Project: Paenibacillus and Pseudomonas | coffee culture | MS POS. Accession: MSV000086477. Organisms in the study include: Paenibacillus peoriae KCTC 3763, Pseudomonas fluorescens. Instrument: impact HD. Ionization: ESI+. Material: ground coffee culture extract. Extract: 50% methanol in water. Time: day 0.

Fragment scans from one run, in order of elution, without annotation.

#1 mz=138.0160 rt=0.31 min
138.0160/1000,125.0053/92,122.0183/79,110.0165/174,107.0278/209,95.9985/90,94.0172/604,93.0094/120,92.0016/388,77.9833/94

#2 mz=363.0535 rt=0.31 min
263.0340/33,228.1188/124,204.0702/36,175.9755/58,169.0616/77,166.9189/67,159.9996/91,139.0225/49,138.0165/1000,116.0032/33

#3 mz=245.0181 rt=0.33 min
179.0066/142,160.9940/391,144.9984/135,142.9828/229,136.9894/245,136.0375/153,124.0347/1000,122.0552/501,118.9776/948,100.9626/417

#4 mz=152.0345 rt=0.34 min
152.0346/1000,125.0059/273,122.0187/135,121.0456/118,120.0392/311,110.0157/123,109.0092/155,107.0291/196,93.0100/177,92.0017/312

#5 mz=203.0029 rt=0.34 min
143.0339/428,136.9909/702,132.0407/215,120.9760/198,118.9768/1000,110.9599/213,101.9644/153,100.9625/550,98.9979/224,94.0178/196

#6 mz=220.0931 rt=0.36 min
220.0931/1000,202.0804/179,176.0624/137,161.0295/48,160.0276/694,149.0283/56,148.0253/928,136.0235/374,135.0275/51,118.9931/104

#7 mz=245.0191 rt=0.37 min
179.0093/179,160.9949/308,144.9981/153,142.9818/199,136.9914/498,124.0348/187,119.9800/179,118.9776/1000,112.0075/169,100.9632/651

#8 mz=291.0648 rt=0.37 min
229.0311/249,205.0275/463,187.0158/1000,175.0131/216,169.0011/617,160.9954/221,144.9977/499,136.9912/260,126.9836/264,118.9770/397

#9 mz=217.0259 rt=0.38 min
202.0800/140,176.0608/114,160.0279/533,148.0257/1000,136.9907/107,136.0233/346,118.9901/111,118.9778/174,110.0174/107,98.9296/107

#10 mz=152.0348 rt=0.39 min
152.0351/237,150.0559/70,134.0224/48,123.0259/45,122.0193/67,110.0148/77,109.0087/1000,108.0006/73,92.0020/39,79.9990/152

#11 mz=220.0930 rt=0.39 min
220.0936/1000,202.0811/174,176.0704/141,160.0277/621,148.0258/994,136.0237/391,118.9936/130,110.0168/99,107.0288/93,98.9294/104

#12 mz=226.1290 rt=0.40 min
224.1025/268,224.0670/188,209.1018/758,178.0413/378,154.0385/517,136.9912/237,134.0209/163,125.0303/1000,118.9773/634,100.9630/324

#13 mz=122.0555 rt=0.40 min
122.0561/170,110.0166/32,108.0333/58,107.0291/1000,106.0206/174,92.0022/323,81.0063/24,79.9995/29

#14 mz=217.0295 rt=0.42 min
202.0800/185,160.0285/590,148.0262/642,136.9914/231,136.0236/230,118.9778/379,116.9438/198,110.0168/1000,100.9627/259,98.9298/446

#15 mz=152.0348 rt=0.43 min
152.0348/431,150.0547/1000,123.0264/172,122.0193/382,110.0156/174,109.0083/875,107.9997/284,94.0188/131,92.0023/143,79.9994/131

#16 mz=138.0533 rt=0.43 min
138.0533/431,136.0351/264,123.0269/370,120.0389/168,118.9938/306,110.0164/1000,95.9975/263,94.0183/379,93.0102/324,92.0016/340

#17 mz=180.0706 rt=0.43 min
180.0712/1000,164.0372/440,151.0273/350,137.0434/309,136.0374/976,134.0212/323,122.0187/373,120.0399/626,107.0289/651,93.0099/392

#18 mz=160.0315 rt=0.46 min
148.9943/296,147.0138/475,146.9783/255,143.0204/261,129.0001/459,118.9773/461,117.9768/1000,108.9879/284,100.9635/255,98.0504/284

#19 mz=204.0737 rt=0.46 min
204.0739/1000,187.0677/67,186.0605/112,178.0537/54,160.0315/57,159.0677/53,158.0619/207,144.0438/179,132.0408/76,107.0288/322

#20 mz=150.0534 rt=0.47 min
150.0551/1000,133.0133/65,131.0219/73,126.0149/84,122.0187/180,120.0027/109,117.0158/68,109.0084/283,108.0002/224,79.9992/70

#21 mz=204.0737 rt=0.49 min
204.0742/1000,202.0582/96,187.0681/92,186.0609/108,159.0682/75,158.0618/264,144.0437/190,134.0211/60,132.0405/55,107.0288/370

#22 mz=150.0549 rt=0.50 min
150.0555/1000,134.0214/83,126.0145/96,122.0190/136,120.0027/109,117.0150/44,109.0086/315,108.0004/243,80.9834/111,79.9994/81

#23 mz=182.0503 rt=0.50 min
182.0507/214,180.0710/252,164.0368/193,151.0271/192,136.0374/1000,123.0266/181,122.0190/179,109.0085/277,108.0006/476,107.0294/136

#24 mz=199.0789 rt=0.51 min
163.0531/579,145.0395/192,137.0328/189,135.0532/1000,133.0370/718,125.0305/192,121.0348/863,109.0322/566,108.0243/347,107.0164/195

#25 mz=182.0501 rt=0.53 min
182.0507/230,180.0703/434,164.0373/308,137.0436/182,136.0374/1000,123.0269/312,122.0190/321,109.0086/193,108.0002/321,107.0289/294

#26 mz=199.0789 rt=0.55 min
163.0529/602,145.0394/267,137.0337/229,135.0532/1000,133.0370/734,125.0304/242,121.0350/943,109.0323/632,108.0241/411,107.0162/270

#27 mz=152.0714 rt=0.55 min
150.0557/1000,137.0095/177,134.0204/163,122.0194/221,120.0029/131,110.0161/130,109.0086/503,108.0005/249,80.9838/768,79.9989/107

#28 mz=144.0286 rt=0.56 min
142.0486/615,132.0286/304,124.0352/326,99.0230/141,98.0518/170,98.0135/171,96.0358/168,86.0111/263,83.9949/1000,81.0061/168

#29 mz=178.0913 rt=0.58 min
178.0914/1000,134.0203/83,133.0486/153,133.0132/78,132.0414/492,121.0462/131,120.0394/423,108.0364/273,107.0289/710,92.0018/80

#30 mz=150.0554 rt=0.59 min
150.0555/1000,148.0750/101,132.0411/197,122.0187/162,109.0087/161,108.0003/163,106.0213/253,93.0102/725,92.0023/140,80.9837/161
